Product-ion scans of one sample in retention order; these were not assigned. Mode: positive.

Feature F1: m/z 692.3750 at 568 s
117.089	166
196.035	294
231.134	138
357.157	388
358.147	472
358.164	722
359.147	316
415.108	161
415.182	199
416.739	166
487.240	133
488.242	133
491.761	166
492.263	133
503.229	166
519.261	484
519.275	177
551.282	999
551.305	399
551.319	283
552.296	443
619.357	194
643.322	238
646.116	150
670.352	133
670.853	172
677.797	260
683.341	138

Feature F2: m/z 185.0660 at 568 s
81.962	45
98.966	149
102.937	55
102.954	259
105.070	70
115.054	102
129.073	232
141.072	285
142.080	287
143.082	215
144.080	45
144.090	57
151.057	49
152.061	111
152.067	119
153.071	96
157.068	102
158.066	89
163.063	70
165.069	85
166.077	55
167.080	56
167.085	117
167.094	87
169.064	637
169.081	106
170.073	999
171.085	125

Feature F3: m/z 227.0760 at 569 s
101.965	66
111.050	63
115.056	237
116.062	68
128.064	77
129.069	208
131.095	51
141.071	999
142.079	293
143.085	72
153.072	114
155.085	169
157.103	143
165.072	438
166.074	373
166.081	628
167.078	48
167.085	125
169.066	406
170.074	235
171.080	92
181.101	264
182.105	43
183.086	164
184.091	84
185.090	52
185.100	160
209.098	68

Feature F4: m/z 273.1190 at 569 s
91.055	83
115.052	95
129.071	103
131.083	91
141.071	332
141.081	187
142.079	190
155.090	98
157.104	195
166.075	164
167.085	220
169.065	999
170.068	89
170.075	93
171.079	109
171.123	133
181.093	202
181.105	632
182.104	182
183.084	100
185.092	541
185.101	493
189.051	92
199.103	87
199.112	106
209.091	138
209.100	194
255.178	191

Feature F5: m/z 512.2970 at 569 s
89.057	250
100.110	537
101.070	300
129.061	337
133.091	562
142.997	250
187.146	999
192.101	262
210.995	350
213.049	300
221.145	275
227.202	700
230.095	300
244.135	275
268.963	337
272.147	862
301.143	312
326.168	525
327.198	487
357.151	674
382.082	350
417.199	512
426.131	350
453.732	300
468.326	262
471.015	262
494.406	287
504.950	300

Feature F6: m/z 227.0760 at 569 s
115.050	131
115.058	296
128.062	174
129.071	183
141.071	960
142.076	457
142.087	134
153.071	106
153.079	55
155.086	141
157.069	55
157.097	70
157.105	85
165.070	780
166.079	999
167.083	223
167.090	123
169.064	405
169.074	114
170.072	396
181.102	273
183.082	117
184.080	64
184.089	63
184.098	75
185.096	325
185.104	214
199.124	57

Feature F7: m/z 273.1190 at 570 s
111.047	156
129.072	154
131.081	88
133.069	76
141.071	561
155.086	136
155.094	96
157.108	103
165.070	170
166.069	87
166.078	91
167.082	103
169.059	222
169.069	731
170.075	216
181.102	470
182.098	83
182.108	112
183.080	108
184.085	93
184.093	153
185.096	999
199.113	240
209.100	314
225.870	93
255.168	149
255.179	271
256.191	92

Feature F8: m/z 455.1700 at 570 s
146.985	119
265.082	43
319.130	189
357.145	41
419.219	999
420.222	184

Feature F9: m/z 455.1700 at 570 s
146.987	60
319.129	142
321.145	64
357.148	43
419.217	999
420.221	167

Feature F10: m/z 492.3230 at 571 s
93.074	67
204.058	56
218.176	86
237.114	77
261.104	65
263.171	47
335.200	68
340.073	58
351.143	95
357.149	179
367.083	70
369.105	999
370.101	208
370.118	344
371.102	256
371.112	75
375.225	49
375.290	58
410.084	47
410.129	652
410.278	63
412.129	63
415.224	72
415.273	54
433.288	56
451.223	49
451.244	102
471.064	58

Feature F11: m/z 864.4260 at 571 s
117.091	830
175.131	630
175.153	323
191.130	784
233.176	999
291.218	353
292.235	568
431.065	384
453.243	338
460.230	399
490.523	430
535.999	353
552.273	323
581.448	338
619.174	338
645.371	384
648.289	384
680.867	507
688.296	630
691.309	415
726.474	461
735.431	492
752.176	353
781.876	430
818.477	353
824.966	492
825.479	384
851.135	430

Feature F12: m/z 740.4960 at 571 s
212.161	418
221.143	563
231.123	400
248.184	345
292.206	363
306.137	327
343.066	382
406.295	436
420.732	454
463.368	454
464.933	345
517.245	436
523.296	418
533.792	382
547.601	599
599.058	436
609.256	400
616.378	436
640.262	363
656.597	763
658.973	999
668.336	363
680.067	490
681.321	363
701.278	363
704.351	345
706.421	472
708.716	490

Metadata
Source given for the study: cover crops
Preparation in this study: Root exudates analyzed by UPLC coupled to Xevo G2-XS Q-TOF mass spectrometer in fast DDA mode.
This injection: material: root exudate
Title: CoverCrop RootExudates LCMS/MS DDA
Keywords: cover crops
Repository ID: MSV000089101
